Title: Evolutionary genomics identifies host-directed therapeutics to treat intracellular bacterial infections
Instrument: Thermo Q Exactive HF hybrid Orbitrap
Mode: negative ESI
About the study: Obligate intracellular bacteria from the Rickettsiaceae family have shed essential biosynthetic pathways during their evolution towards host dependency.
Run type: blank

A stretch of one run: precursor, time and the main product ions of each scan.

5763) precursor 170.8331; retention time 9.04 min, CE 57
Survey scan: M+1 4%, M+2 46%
+++ (over 40%): [170.8331 / 126.8808]
+ (up to 10%): [140.9972 / 51.0819]

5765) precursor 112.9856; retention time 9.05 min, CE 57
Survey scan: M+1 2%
+++ (over 40%): [68.9957]

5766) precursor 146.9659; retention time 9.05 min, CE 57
+++ (over 40%): [61.9882]
++ (10 to 40%): [102.9489 / 87.9252]

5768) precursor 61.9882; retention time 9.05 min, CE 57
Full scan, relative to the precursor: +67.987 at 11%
+++ (over 40%): [61.9882]

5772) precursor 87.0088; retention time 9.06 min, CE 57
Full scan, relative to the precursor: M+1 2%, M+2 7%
+++ (over 40%): [87.0088]

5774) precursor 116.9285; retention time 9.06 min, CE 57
+++ (over 40%): [116.9285 / 99.9258]
+ (up to 10%): [73.0292]

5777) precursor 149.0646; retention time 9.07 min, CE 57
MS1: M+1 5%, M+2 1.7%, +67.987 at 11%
+++ (over 40%): [105.0747]
++ (10 to 40%): [149.0644 / 131.0538 / 130.0468]
+ (up to 10%): [121.9858]

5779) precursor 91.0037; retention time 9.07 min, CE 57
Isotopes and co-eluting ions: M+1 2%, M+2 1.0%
+++ (over 40%): [68.7130]

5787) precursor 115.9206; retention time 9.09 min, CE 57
+++ (over 40%): [115.9207 / 99.9257]
++ (10 to 40%): [86.0730 / 64.0084]

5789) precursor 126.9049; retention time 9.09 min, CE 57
+++ (over 40%): [126.9049]
+ (up to 10%): [104.9553 / 91.9638 / 60.0713 / 58.9697]

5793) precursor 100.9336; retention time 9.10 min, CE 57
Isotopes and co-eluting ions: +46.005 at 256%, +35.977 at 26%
+++ (over 40%): [74.1068 / 50.5772]

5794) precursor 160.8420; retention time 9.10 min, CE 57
+++ (over 40%): [160.8422]
++ (10 to 40%): [116.9284]
+ (up to 10%): [144.2358 / 103.2389 / 69.5544 / 55.4887 / 55.2509]

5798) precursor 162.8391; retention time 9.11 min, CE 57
+++ (over 40%): [162.8393]
++ (10 to 40%): [118.9925]
+ (up to 10%): [104.9209 / 92.9963 / 73.9724 / 67.0483 / 61.9118]

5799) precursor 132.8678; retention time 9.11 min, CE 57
+++ (over 40%): [132.8678]
+ (up to 10%): [127.3869 / 116.5810 / 115.7845 / 80.4599 / 58.8046]

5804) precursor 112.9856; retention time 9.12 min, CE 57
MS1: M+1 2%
+++ (over 40%): [68.9958]
+ (up to 10%): [112.9854]

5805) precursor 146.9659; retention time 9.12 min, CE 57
+++ (over 40%): [61.9882]
++ (10 to 40%): [102.9485 / 87.9253]

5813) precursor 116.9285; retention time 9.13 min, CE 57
+++ (over 40%): [116.9284 / 99.9258]
+ (up to 10%): [73.0293]

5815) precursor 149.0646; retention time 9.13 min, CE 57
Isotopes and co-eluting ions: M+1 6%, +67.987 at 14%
+++ (over 40%): [105.0750]
++ (10 to 40%): [149.0642 / 130.0476 / 121.1447 / 104.9195 / 104.1096]

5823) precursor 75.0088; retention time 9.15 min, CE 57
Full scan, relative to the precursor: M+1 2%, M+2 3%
+++ (over 40%): [75.0088]
+ (up to 10%): [69.1859]

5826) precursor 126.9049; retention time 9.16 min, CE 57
+++ (over 40%): [126.9050]
+ (up to 10%): [109.4359 / 81.4116]

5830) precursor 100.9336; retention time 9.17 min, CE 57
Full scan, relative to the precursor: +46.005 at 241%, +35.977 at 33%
+++ (over 40%): [50.3306]

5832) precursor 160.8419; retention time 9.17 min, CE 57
+++ (over 40%): [160.8424]
++ (10 to 40%): [116.9279]
+ (up to 10%): [105.5617 / 78.6115]

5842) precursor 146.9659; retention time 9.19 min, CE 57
+++ (over 40%): [61.9883]
++ (10 to 40%): [102.9485]
+ (up to 10%): [123.9467 / 87.9254]

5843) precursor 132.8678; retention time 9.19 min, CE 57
+++ (over 40%): [132.8678]
+ (up to 10%): [107.7572 / 105.0579 / 84.7618 / 70.1605 / 57.6707 / 56.1554]

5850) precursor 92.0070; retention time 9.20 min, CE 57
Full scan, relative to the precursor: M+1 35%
+++ (over 40%): [53.8649]

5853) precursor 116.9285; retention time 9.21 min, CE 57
+++ (over 40%): [116.9285 / 99.9258]
+ (up to 10%): [73.0297]

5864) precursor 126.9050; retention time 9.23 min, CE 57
+++ (over 40%): [126.9050]
+ (up to 10%): [84.0681]

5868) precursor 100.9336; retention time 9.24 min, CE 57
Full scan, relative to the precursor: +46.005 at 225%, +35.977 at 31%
+++ (over 40%): [95.6839 / 93.5853 / 72.8623 / 70.1617 / 66.7847 / 53.6283 / 53.1836 / 51.3665 / 50.0843]

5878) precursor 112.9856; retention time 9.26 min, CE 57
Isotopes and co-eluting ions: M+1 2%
+++ (over 40%): [68.9958]

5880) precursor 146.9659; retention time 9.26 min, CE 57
+++ (over 40%): [61.9883]
++ (10 to 40%): [102.9489 / 87.9252]
+ (up to 10%): [123.9469 / 90.9332]

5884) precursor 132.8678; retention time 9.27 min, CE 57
+++ (over 40%): [132.8678]
+ (up to 10%): [119.8351 / 109.6125 / 103.2029 / 102.4988 / 93.5931 / 93.2546 / 53.4676]

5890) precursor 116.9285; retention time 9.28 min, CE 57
+++ (over 40%): [116.9285 / 99.9258]
+ (up to 10%): [73.0294]

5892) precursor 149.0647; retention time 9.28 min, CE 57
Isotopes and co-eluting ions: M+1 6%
+++ (over 40%): [105.0748 / 92.9291]
++ (10 to 40%): [78.9937 / 73.0077]

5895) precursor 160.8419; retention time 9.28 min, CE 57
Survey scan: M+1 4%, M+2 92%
+++ (over 40%): [160.8422]
++ (10 to 40%): [116.9283]
+ (up to 10%): [103.1401 / 102.9660]

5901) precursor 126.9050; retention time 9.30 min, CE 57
+++ (over 40%): [126.9049]
+ (up to 10%): [119.7794 / 65.8632 / 59.9288 / 56.1658]

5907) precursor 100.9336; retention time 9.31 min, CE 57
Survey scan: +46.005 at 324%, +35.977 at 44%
+++ (over 40%): [100.9331 / 58.9844]

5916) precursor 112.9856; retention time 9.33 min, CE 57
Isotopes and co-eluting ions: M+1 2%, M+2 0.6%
+++ (over 40%): [68.9957]
+ (up to 10%): [112.9850]

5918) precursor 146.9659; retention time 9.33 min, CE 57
+++ (over 40%): [61.9882]
++ (10 to 40%): [102.9489 / 87.9253]
+ (up to 10%): [123.9463 / 90.9335]

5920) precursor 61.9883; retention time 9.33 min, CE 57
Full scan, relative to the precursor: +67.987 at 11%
+++ (over 40%): [61.9883]

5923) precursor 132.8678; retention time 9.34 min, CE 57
+++ (over 40%): [132.8677]
+ (up to 10%): [106.7559 / 91.4770 / 79.8263 / 53.2656 / 53.2293]

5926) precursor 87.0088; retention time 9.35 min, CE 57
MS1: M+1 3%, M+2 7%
+++ (over 40%): [87.0085 / 61.0428]

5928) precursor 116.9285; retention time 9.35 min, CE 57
+++ (over 40%): [116.9285 / 99.9258]
+ (up to 10%): [73.0294]

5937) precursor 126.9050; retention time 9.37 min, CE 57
+++ (over 40%): [126.9049]
+ (up to 10%): [94.4699 / 75.3988 / 59.7671 / 56.2195]

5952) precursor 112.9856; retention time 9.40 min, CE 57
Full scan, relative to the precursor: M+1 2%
+++ (over 40%): [68.9958]
+ (up to 10%): [112.9854]

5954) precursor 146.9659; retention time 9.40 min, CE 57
+++ (over 40%): [61.9883]
++ (10 to 40%): [102.9486]
+ (up to 10%): [123.9462 / 87.9253]

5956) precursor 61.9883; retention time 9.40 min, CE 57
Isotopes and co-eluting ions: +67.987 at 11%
+++ (over 40%): [61.9883]

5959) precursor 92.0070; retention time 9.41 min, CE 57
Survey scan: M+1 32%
+++ (over 40%): [88.6800]

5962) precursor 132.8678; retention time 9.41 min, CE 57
+++ (over 40%): [132.8678]
+ (up to 10%): [109.4772 / 61.0943]

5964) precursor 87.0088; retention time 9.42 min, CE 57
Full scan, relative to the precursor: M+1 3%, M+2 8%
+++ (over 40%): [87.0086 / 84.7822 / 67.8908 / 50.5063]

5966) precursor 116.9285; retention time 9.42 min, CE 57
+++ (over 40%): [116.9285 / 99.9258]
+ (up to 10%): [73.0294]

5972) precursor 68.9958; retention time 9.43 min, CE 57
+++ (over 40%): [68.9958]
+ (up to 10%): [60.3421]
